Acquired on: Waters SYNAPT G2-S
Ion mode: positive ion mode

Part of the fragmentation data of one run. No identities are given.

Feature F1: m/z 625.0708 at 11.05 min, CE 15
n, m/z, intensità
1, 89.0596, 38
2, 118.0319, 43
3, 133.0852, 60
4, 187.9194, 40
5, 218.0961, 61
6, 237.2302, 49
7, 347.1683, 40
8, 377.2126, 46
9, 386.1305, 69
10, 405.2118, 43
11, 410.9136, 39
12, 438.9366, 50
13, 449.7354, 43
14, 459.8783, 54
15, 476.7331, 41
16, 486.3545, 100
17, 503.4615, 80
18, 522.8489, 51
19, 523.3588, 61
20, 529.2853, 46
21, 529.9726, 42
22, 535.9989, 40
23, 537.2888, 47
24, 545.1735, 40
25, 552.3129, 64
26, 583.4233, 51
27, 590.8878, 43
28, 591.5496, 50
29, 596.6396, 43
30, 597.0511, 38
31, 599.6108, 59
32, 603.0333, 67
33, 604.3187, 46
34, 612.7224, 55
35, 616.3276, 54
36, 620.4028, 44

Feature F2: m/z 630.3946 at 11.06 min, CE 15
n, m/z, intensità
1, 64.0004, 33
2, 85.1009, 37
3, 89.0599, 69
4, 123.1158, 41
5, 133.0838, 38
6, 143.0683, 42
7, 144.0770, 51
8, 152.0306, 58
9, 177.1110, 100
10, 236.2436, 36
11, 239.2378, 40
12, 249.2514, 42
13, 267.2229, 43
14, 283.6923, 35
15, 315.0430, 38
16, 327.0048, 45
17, 348.2830, 37
18, 375.2036, 73
19, 377.2090, 43
20, 426.0887, 55
21, 467.5124, 51
22, 469.3564, 38
23, 501.8243, 43
24, 513.3800, 54
25, 522.5361, 59
26, 523.2696, 40
27, 548.4467, 55
28, 563.7331, 40
29, 564.1480, 56
30, 584.4814, 40
31, 598.1724, 37
32, 614.0228, 40
33, 618.5630, 36
34, 625.0528, 37
35, 630.3903, 49
36, 630.4026, 51

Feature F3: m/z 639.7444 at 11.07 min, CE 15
n, m/z, intensità
1, 64.0827, 14
2, 67.0144, 17
3, 182.2045, 23
4, 191.1382, 16
5, 197.0886, 23
6, 200.0451, 21
7, 281.1850, 18
8, 283.2594, 16
9, 292.7877, 16
10, 309.1933, 17
11, 311.9662, 17
12, 338.9060, 17
13, 426.8604, 18
14, 428.2265, 45
15, 437.2261, 25
16, 443.2927, 35
17, 443.3185, 45
18, 459.3088, 20
19, 463.9495, 30
20, 481.0157, 58
21, 481.5838, 15
22, 487.3175, 26
23, 499.9918, 14
24, 509.7537, 20
25, 514.2041, 16
26, 545.5659, 15
27, 561.2538, 16
28, 597.3619, 27
29, 601.5372, 23
30, 612.3847, 100
31, 617.3583, 36
32, 617.3768, 59
33, 620.4169, 21
34, 625.4113, 30
35, 626.2828, 64
36, 633.5012, 22

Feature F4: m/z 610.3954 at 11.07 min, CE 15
n, m/z, intensità
1, 56.0564, 33
2, 89.0615, 31
3, 91.0651, 41
4, 133.0842, 36
5, 177.1835, 51
6, 243.1236, 53
7, 259.1192, 42
8, 274.0974, 54
9, 287.1428, 64
10, 289.1567, 43
11, 331.1686, 39
12, 333.1853, 88
13, 344.3778, 38
14, 353.1750, 33
15, 355.0692, 63
16, 370.0765, 39
17, 377.2121, 100
18, 388.1240, 32
19, 405.4088, 50
20, 415.5032, 50
21, 465.2606, 32
22, 486.3508, 51
23, 505.2585, 34
24, 510.3391, 62
25, 512.6849, 64
26, 520.6323, 73
27, 529.4963, 41
28, 568.6890, 70
29, 569.1818, 39
30, 569.3176, 30
31, 574.4041, 49
32, 583.3625, 40
33, 583.6962, 53
34, 584.0373, 51
35, 604.3298, 40
36, 605.0673, 86

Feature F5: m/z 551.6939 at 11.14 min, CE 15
n, m/z, intensità
1, 55.9012, 24
2, 73.0645, 36
3, 89.0588, 73
4, 133.0852, 74
5, 144.1495, 26
6, 180.1160, 23
7, 201.1286, 26
8, 243.8947, 23
9, 258.3242, 34
10, 321.1303, 30
11, 334.1932, 37
12, 374.2164, 28
13, 405.2104, 30
14, 412.0318, 34
15, 413.2877, 26
16, 419.2195, 23
17, 437.2217, 34
18, 439.6595, 100
19, 442.1146, 23
20, 467.2637, 30
21, 471.3224, 31
22, 477.4442, 25
23, 480.9523, 23
24, 485.3506, 43
25, 491.6983, 49
26, 499.7025, 27
27, 502.5392, 26
28, 503.4380, 26
29, 506.3394, 25
30, 516.2885, 31
31, 523.5082, 26
32, 524.3396, 23
33, 530.8245, 32
34, 534.3701, 36
35, 539.2275, 30
36, 549.1205, 47

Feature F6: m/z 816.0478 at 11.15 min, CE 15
n, m/z, intensità
1, 86.0959, 6
2, 125.0005, 11
3, 184.0729, 100
4, 185.0757, 11
5, 267.1639, 3
6, 394.3511, 3
7, 435.3146, 4
8, 490.5174, 3
9, 542.3907, 3
10, 633.5327, 4
11, 636.4684, 4
12, 647.0566, 3
13, 647.4362, 4
14, 662.8738, 3
15, 757.4905, 4
16, 759.4575, 4
17, 774.4952, 19
18, 774.5155, 6
19, 775.0034, 13
20, 775.4915, 5
21, 775.5165, 6
22, 781.5504, 6
23, 782.4824, 13
24, 782.5038, 4
25, 782.5663, 7
26, 782.9694, 4
27, 782.9829, 13
28, 783.0018, 6
29, 783.4919, 7
30, 783.9677, 4
31, 786.8953, 3
32, 797.5407, 4
33, 798.5588, 5
34, 806.8547, 4
35, 808.5257, 4
36, 816.0499, 24

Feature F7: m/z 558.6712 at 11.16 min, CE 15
n, m/z, intensità
1, 73.0656, 60
2, 96.0923, 34
3, 185.1182, 58
4, 228.9555, 42
5, 254.1467, 73
6, 287.7503, 78
7, 320.3056, 49
8, 356.1729, 33
9, 359.3690, 65
10, 382.2385, 35
11, 421.2408, 47
12, 433.2823, 31
13, 438.4891, 35
14, 442.7401, 29
15, 444.5038, 100
16, 479.1649, 40
17, 496.8301, 65
18, 504.2180, 33
19, 520.2838, 47
20, 531.5408, 47
21, 538.6769, 55
22, 540.8149, 69
23, 541.4209, 36

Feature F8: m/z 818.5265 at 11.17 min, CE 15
n, m/z, intensità
1, 177.1148, 5
2, 184.0730, 100
3, 185.0801, 16
4, 186.0785, 6
5, 307.8551, 5
6, 489.2350, 6
7, 542.3226, 5
8, 557.9572, 6
9, 597.4966, 9
10, 600.6165, 6
11, 627.3997, 5
12, 635.4423, 5
13, 635.4594, 15
14, 635.4840, 5
15, 636.4740, 5
16, 637.4829, 20
17, 658.7756, 7
18, 659.3280, 5
19, 690.3424, 5
20, 696.0120, 5
21, 716.9330, 5
22, 736.4650, 5
23, 759.4438, 8
24, 759.4633, 9
25, 759.5070, 5
26, 762.4767, 7
27, 763.4924, 6
28, 765.4999, 5
29, 776.0042, 6
30, 783.4905, 13
31, 783.5128, 5
32, 803.9891, 5
33, 804.5434, 5
34, 809.0164, 6
35, 815.5040, 10
36, 818.5213, 65

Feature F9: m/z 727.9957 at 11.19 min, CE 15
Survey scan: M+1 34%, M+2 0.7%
n, m/z, intensità
1, 89.0607, 11
2, 133.0874, 19
3, 149.1350, 7
4, 177.1136, 9
5, 234.9196, 7
6, 245.1591, 7
7, 324.8502, 11
8, 333.1890, 13
9, 377.2134, 27
10, 378.2164, 8
11, 393.2145, 8
12, 397.9617, 10
13, 419.2250, 15
14, 463.2434, 9
15, 468.0295, 9
16, 481.2600, 10
17, 516.5466, 9
18, 523.2668, 11
19, 527.3834, 10
20, 543.3765, 8
21, 594.3696, 19
22, 598.3435, 7
23, 640.9424, 12
24, 644.0050, 8
25, 650.3168, 11
26, 655.2651, 8
27, 683.3876, 10
28, 686.5508, 9
29, 701.3913, 20
30, 708.4714, 9
31, 718.5060, 12
32, 719.4858, 35
33, 719.9769, 27
34, 719.9922, 8
35, 720.4927, 14
36, 727.9948, 100

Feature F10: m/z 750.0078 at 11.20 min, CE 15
n, m/z, intensità
1, 89.0602, 26
2, 90.0622, 18
3, 153.0899, 14
4, 184.0712, 20
5, 193.7930, 16
6, 283.9554, 13
7, 291.1749, 14
8, 357.7165, 24
9, 361.2696, 17
10, 427.2482, 34
11, 457.3049, 12
12, 480.3231, 16
13, 483.9668, 17
14, 522.4980, 22
15, 534.8857, 11
16, 545.6040, 49
17, 584.7487, 28
18, 618.1616, 13
19, 620.5121, 15
20, 672.1313, 12
21, 680.8831, 13
22, 690.5264, 13
23, 692.4481, 15
24, 696.7430, 12
25, 701.3903, 13
26, 708.4589, 14
27, 708.9514, 18
28, 710.5857, 22
29, 711.5834, 12
30, 713.8237, 13
31, 732.3072, 14
32, 741.4872, 27
33, 745.4252, 17
34, 747.1379, 16
35, 749.9990, 100
36, 750.0127, 77

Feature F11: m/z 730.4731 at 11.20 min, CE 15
n, m/z, intensità
1, 121.8944, 1
2, 184.0715, 1
3, 184.0764, 2
4, 225.9481, 1
5, 429.8795, 1
6, 518.1302, 1
7, 521.4672, 1
8, 546.5345, 1
9, 549.8455, 1
10, 590.8835, 1
11, 609.3602, 1
12, 616.7292, 1
13, 618.5981, 1
14, 632.8452, 1
15, 646.2101, 1
16, 649.0226, 1
17, 670.2320, 1
18, 679.4272, 1
19, 679.4582, 1
20, 697.4296, 1
21, 698.6768, 1
22, 699.9368, 1
23, 730.4730, 100

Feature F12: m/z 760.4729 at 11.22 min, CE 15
n, m/z, intensità
1, 86.0972, 12
2, 92.0607, 3
3, 125.0011, 2
4, 164.0038, 3
5, 184.0734, 100
6, 185.0721, 8
7, 185.0775, 11
8, 186.0798, 11
9, 193.9630, 3
10, 335.1896, 2
11, 353.1518, 2
12, 390.2163, 3
13, 406.4471, 3
14, 426.2866, 2
15, 431.3192, 3
16, 435.3462, 3
17, 457.0581, 2
18, 467.5630, 3
19, 506.2593, 4
20, 600.3622, 4
21, 609.1838, 4
22, 619.4371, 6
23, 620.4774, 4
24, 621.4701, 5
25, 621.4899, 10
26, 621.7957, 3
27, 622.4908, 5
28, 678.4728, 5
29, 691.8085, 4
30, 697.5423, 5
31, 704.7841, 3
32, 704.8177, 3
33, 716.7661, 3
34, 718.4623, 2
35, 725.0245, 3
36, 760.4688, 27

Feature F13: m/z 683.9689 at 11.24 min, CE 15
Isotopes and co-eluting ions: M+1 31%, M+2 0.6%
n, m/z, intensità
1, 89.0615, 20
2, 154.1409, 16
3, 161.1170, 21
4, 177.1144, 22
5, 202.1212, 17
6, 210.1124, 31
7, 317.2092, 100
8, 318.2607, 23
9, 323.8755, 18
10, 337.7615, 18
11, 377.2141, 27
12, 379.3300, 22
13, 385.2498, 21
14, 400.7991, 26
15, 416.4295, 16
16, 431.3145, 18
17, 443.2959, 17
18, 477.6503, 19
19, 493.4089, 28
20, 509.4533, 17
21, 516.3597, 16
22, 523.1000, 18
23, 533.4316, 21
24, 577.1147, 22
25, 601.4594, 19
26, 626.5713, 18
27, 627.1655, 22
28, 634.7145, 23
29, 642.9215, 16
30, 650.4006, 32
31, 656.1306, 17
32, 675.4611, 16
33, 675.9524, 16
34, 675.9686, 18
35, 676.4671, 28
36, 683.9724, 97

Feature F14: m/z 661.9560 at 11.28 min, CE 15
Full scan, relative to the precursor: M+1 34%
n, m/z, intensità
1, 86.0928, 21
2, 89.0594, 27
3, 97.1005, 34
4, 161.1306, 18
5, 183.1385, 23
6, 184.0767, 100
7, 207.1406, 21
8, 240.9848, 18
9, 255.9345, 27
10, 277.2155, 23
11, 309.1893, 23
12, 314.2427, 20
13, 356.7977, 18
14, 369.3507, 68
15, 372.7302, 26
16, 377.2133, 28
17, 406.2709, 28
18, 427.2990, 19
19, 461.2839, 17
20, 496.9271, 18
21, 503.2487, 26
22, 527.3865, 18
23, 547.3161, 32
24, 549.3218, 18
25, 551.1381, 19
26, 564.0958, 22
27, 569.3113, 26
28, 571.2841, 18
29, 572.5640, 26
30, 595.4503, 34
31, 620.4133, 42
32, 620.4266, 25
33, 621.4072, 20
34, 628.8846, 45
35, 657.9638, 21
36, 661.9564, 28

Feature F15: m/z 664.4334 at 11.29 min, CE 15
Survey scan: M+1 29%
n, m/z, intensità
1, 91.0527, 5
2, 184.0725, 12
3, 184.0768, 4
4, 201.1597, 4
5, 209.1953, 5
6, 228.8214, 5
7, 273.2559, 3
8, 284.2668, 5
9, 287.1447, 3
10, 309.2200, 5
11, 311.0862, 4
12, 312.0782, 7
13, 328.3092, 4
14, 369.3573, 6
15, 383.1383, 4
16, 384.1428, 3
17, 390.1996, 5
18, 440.2153, 3
19, 485.5448, 6
20, 495.2646, 5
21, 518.7918, 15
22, 568.2562, 4
23, 581.5168, 8
24, 594.1303, 4
25, 598.3862, 5
26, 604.2195, 3
27, 605.8225, 6
28, 609.3949, 3
29, 609.5176, 4
30, 612.3604, 5
31, 620.5847, 4
32, 626.6501, 4
33, 629.4753, 5
34, 629.8972, 3
35, 630.4019, 3
36, 664.4301, 100

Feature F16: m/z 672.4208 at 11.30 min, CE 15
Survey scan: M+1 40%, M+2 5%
n, m/z, intensità
1, 123.1182, 54
2, 149.1282, 23
3, 175.1480, 17
4, 177.1139, 30
5, 209.1226, 23
6, 230.2021, 17
7, 247.0894, 43
8, 267.2059, 23
9, 269.0023, 20
10, 303.2269, 28
11, 373.1553, 23
12, 377.1750, 38
13, 381.1862, 24
14, 387.2923, 98
15, 409.3291, 22
16, 430.3682, 17
17, 441.0610, 16
18, 457.3625, 21
19, 472.0868, 16
20, 492.0499, 15
21, 554.3795, 28
22, 560.0596, 18
23, 577.3445, 15
24, 598.8951, 25
25, 609.3155, 33
26, 616.2667, 20
27, 616.3570, 37
28, 631.4970, 16
29, 637.3909, 32
30, 637.8931, 23
31, 643.4096, 37
32, 672.4203, 100

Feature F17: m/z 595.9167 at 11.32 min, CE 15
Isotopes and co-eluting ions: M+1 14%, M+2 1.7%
n, m/z, intensità
1, 54.8976, 45
2, 72.0020, 31
3, 89.0593, 77
4, 90.9045, 100
5, 103.1037, 30
6, 115.9130, 36
7, 145.0789, 37
8, 170.2001, 33
9, 185.0735, 38
10, 187.1523, 44
11, 214.9444, 33
12, 242.1143, 30
13, 274.7360, 31
14, 284.2693, 32
15, 292.2235, 30
16, 324.2002, 34
17, 363.1294, 36
18, 375.1940, 51
19, 377.0051, 36
20, 411.3965, 33
21, 458.0336, 33
22, 465.4010, 32
23, 466.4100, 55
24, 490.7140, 29
25, 505.3921, 31
26, 516.4403, 33
27, 516.4966, 33
28, 536.9551, 29
29, 554.8325, 54
30, 571.7291, 37
31, 575.4401, 38
32, 579.1612, 34
33, 583.8719, 42
34, 587.4073, 54
35, 587.9075, 32
36, 588.9459, 37

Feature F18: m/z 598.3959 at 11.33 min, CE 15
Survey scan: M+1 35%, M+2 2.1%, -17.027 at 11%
n, m/z, intensità
1, 99.0825, 4
2, 106.0639, 9
3, 119.0854, 5
4, 133.0992, 6
5, 173.0829, 9
6, 191.1660, 4
7, 199.8259, 5
8, 209.8216, 4
9, 230.8346, 6
10, 232.9672, 7
11, 248.9376, 6
12, 258.1638, 7
13, 258.9747, 5
14, 283.2705, 6
15, 299.0722, 9
16, 299.2064, 8
17, 308.1870, 4
18, 310.1469, 5
19, 313.2721, 5
20, 314.2722, 10
21, 341.2208, 6
22, 371.3297, 4
23, 389.8118, 5
24, 392.1880, 7
25, 405.1862, 6
26, 420.9055, 5
27, 486.6651, 7
28, 504.7176, 11
29, 528.2922, 6
30, 547.8702, 9
31, 554.5378, 6
32, 556.4026, 7
33, 562.3929, 5
34, 584.0675, 8
35, 591.1354, 5
36, 598.3984, 100

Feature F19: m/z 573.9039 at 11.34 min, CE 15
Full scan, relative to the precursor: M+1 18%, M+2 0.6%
n, m/z, intensità
1, 89.0591, 33
2, 128.0627, 40
3, 133.0864, 100
4, 177.1102, 44
5, 203.0008, 19
6, 229.1770, 25
7, 253.1553, 34
8, 284.8078, 23
9, 299.1988, 36
10, 312.8716, 40
11, 333.1894, 39
12, 345.3629, 43
13, 369.9287, 24
14, 377.2072, 24
15, 386.7834, 22
16, 395.2097, 21
17, 405.3112, 26
18, 413.2873, 34
19, 441.2080, 28
20, 446.5243, 25
21, 472.3080, 41
22, 486.0208, 26
23, 488.1258, 22
24, 503.3763, 37
25, 508.2155, 28
26, 516.6208, 50
27, 519.2308, 21
28, 540.5150, 24
29, 543.0860, 20
30, 550.3611, 28
31, 551.2973, 23
32, 557.5384, 23
33, 565.3790, 48
34, 566.6553, 28
35, 569.3091, 33
36, 569.3199, 36

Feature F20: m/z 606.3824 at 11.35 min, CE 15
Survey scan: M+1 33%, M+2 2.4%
n, m/z, intensità
1, 129.0002, 11
2, 184.0702, 15
3, 193.1200, 11
4, 210.1382, 14
5, 219.7894, 14
6, 221.0808, 15
7, 221.1716, 16
8, 221.2217, 13
9, 249.8925, 17
10, 298.0998, 35
11, 355.0666, 7
12, 359.0681, 9
13, 391.1575, 10
14, 400.9820, 21
15, 416.2933, 16
16, 430.3480, 15
17, 463.2412, 27
18, 468.4175, 9
19, 471.5500, 13
20, 479.5293, 15
21, 483.9872, 17
22, 496.2706, 8
23, 506.2069, 11
24, 510.9870, 10
25, 517.3687, 7
26, 541.6301, 10
27, 544.8035, 16
28, 557.4366, 19
29, 559.3732, 8
30, 562.4621, 12
31, 566.3353, 13
32, 589.8893, 17
33, 592.2206, 10
34, 598.0308, 13
35, 604.1307, 8
36, 606.3781, 100

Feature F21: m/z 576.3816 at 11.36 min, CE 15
n, m/z, intensità
1, 52.9356, 27
2, 72.1065, 17
3, 165.0484, 52
4, 184.0713, 33
5, 270.1749, 74
6, 275.1149, 41
7, 340.6855, 26
8, 354.9795, 25
9, 377.2111, 34
10, 423.3850, 22
11, 431.2370, 36
12, 437.3218, 32
13, 454.3631, 28
14, 487.1731, 59
15, 506.2188, 17
16, 515.4509, 42
17, 548.7792, 30
18, 557.2133, 24
19, 564.0287, 32
20, 572.4422, 32
21, 576.3773, 100

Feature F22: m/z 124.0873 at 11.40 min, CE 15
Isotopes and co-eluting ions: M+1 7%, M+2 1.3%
n, m/z, intensità
1, 50.1252, 62
2, 57.4576, 50
3, 76.8687, 47
4, 83.0614, 100
5, 85.9287, 29

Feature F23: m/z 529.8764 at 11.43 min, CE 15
n, m/z, intensità
1, 89.0614, 55
2, 135.1178, 37
3, 168.1021, 84
4, 193.1930, 49
5, 247.1506, 49
6, 284.0523, 33
7, 321.1233, 67
8, 327.0387, 31
9, 342.7451, 29
10, 375.2102, 61
11, 377.3382, 43
12, 394.4416, 31
13, 401.4130, 75
14, 403.2484, 51
15, 435.2930, 100
16, 463.3001, 43

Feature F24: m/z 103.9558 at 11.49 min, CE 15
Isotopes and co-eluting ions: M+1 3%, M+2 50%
n, m/z, intensità
1, 77.4081, 100

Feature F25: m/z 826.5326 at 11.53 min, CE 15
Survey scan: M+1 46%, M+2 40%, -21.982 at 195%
n, m/z, intensità
1, 86.0991, 8
2, 119.0839, 6
3, 123.1128, 4
4, 124.9986, 3
5, 146.9810, 10
6, 184.0741, 29
7, 185.0735, 4
8, 448.3957, 5
9, 621.1982, 5
10, 621.4814, 7
11, 621.4951, 4
12, 623.4991, 3
13, 641.5027, 4
14, 642.3236, 5
15, 643.4655, 100
16, 643.4963, 4
17, 644.4565, 8
18, 644.4776, 19
19, 645.4694, 3
20, 647.1580, 7
21, 673.0804, 3
22, 682.5143, 3
23, 691.6641, 4
24, 700.4286, 5
25, 709.4628, 3
26, 710.4774, 3
27, 738.9633, 6
28, 760.6061, 3
29, 767.4539, 39
30, 767.4773, 3
31, 768.4489, 11
32, 768.4685, 11
33, 769.4603, 11
34, 796.5802, 5
35, 799.9075, 3
36, 826.5276, 91

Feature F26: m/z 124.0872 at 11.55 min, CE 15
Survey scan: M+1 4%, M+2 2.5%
n, m/z, intensità
1, 83.0633, 13
2, 111.6767, 100
3, 124.0866, 57

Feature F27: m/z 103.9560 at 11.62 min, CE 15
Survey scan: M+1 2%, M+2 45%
n, m/z, intensità
1, 55.6358, 30
2, 61.1242, 100
3, 67.4054, 72
4, 73.0133, 62
5, 85.9592, 38

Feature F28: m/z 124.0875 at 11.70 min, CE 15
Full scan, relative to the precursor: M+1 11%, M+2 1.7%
n, m/z, intensità
1, 83.3242, 31
2, 108.1177, 25
3, 117.3136, 29
4, 124.0872, 100

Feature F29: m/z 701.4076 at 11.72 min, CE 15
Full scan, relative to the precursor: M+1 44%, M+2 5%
n, m/z, intensità
1, 86.0940, 2
2, 86.0983, 2
3, 91.9258, 2
4, 110.0196, 2
5, 123.8847, 2
6, 127.9106, 2
7, 173.8806, 2
8, 184.0744, 6
9, 184.0803, 2
10, 207.1836, 2
11, 220.1872, 2
12, 335.2169, 3
13, 337.3127, 2
14, 374.7025, 2
15, 383.1394, 2
16, 393.2994, 2
17, 439.2042, 2
18, 478.1278, 2
19, 483.1799, 2
20, 495.2656, 6
21, 506.2725, 2
22, 526.2487, 2
23, 551.3151, 3
24, 557.9078, 2
25, 572.9083, 2
26, 589.7068, 2
27, 594.5582, 2
28, 607.3903, 6
29, 647.6013, 2
30, 663.4503, 2
31, 666.9844, 2
32, 672.1628, 2
33, 680.7046, 2
34, 689.9646, 3
35, 690.1098, 2
36, 701.4056, 100

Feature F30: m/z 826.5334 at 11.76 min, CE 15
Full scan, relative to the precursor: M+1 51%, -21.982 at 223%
n, m/z, intensità
1, 117.0692, 1
2, 121.1021, 3
3, 146.9815, 5
4, 155.9452, 3
5, 184.0725, 11
6, 184.0767, 7
7, 185.0812, 2
8, 263.1785, 2
9, 331.1044, 3
10, 439.2299, 2
11, 477.3162, 2
12, 513.2306, 4
13, 513.2451, 1
14, 514.2359, 3
15, 521.4198, 4
16, 572.3158, 3
17, 574.2742, 1
18, 621.1317, 2
19, 621.4933, 6
20, 622.4766, 2
21, 622.4966, 3
22, 642.5330, 2
23, 643.4544, 24
24, 643.4672, 75
25, 644.4711, 34
26, 645.4746, 8
27, 646.4699, 2
28, 741.1842, 2
29, 767.4589, 40
30, 768.4597, 20
31, 768.4750, 8
32, 769.4542, 3
33, 769.4847, 1
34, 773.2632, 2
35, 783.4910, 2
36, 826.5315, 100
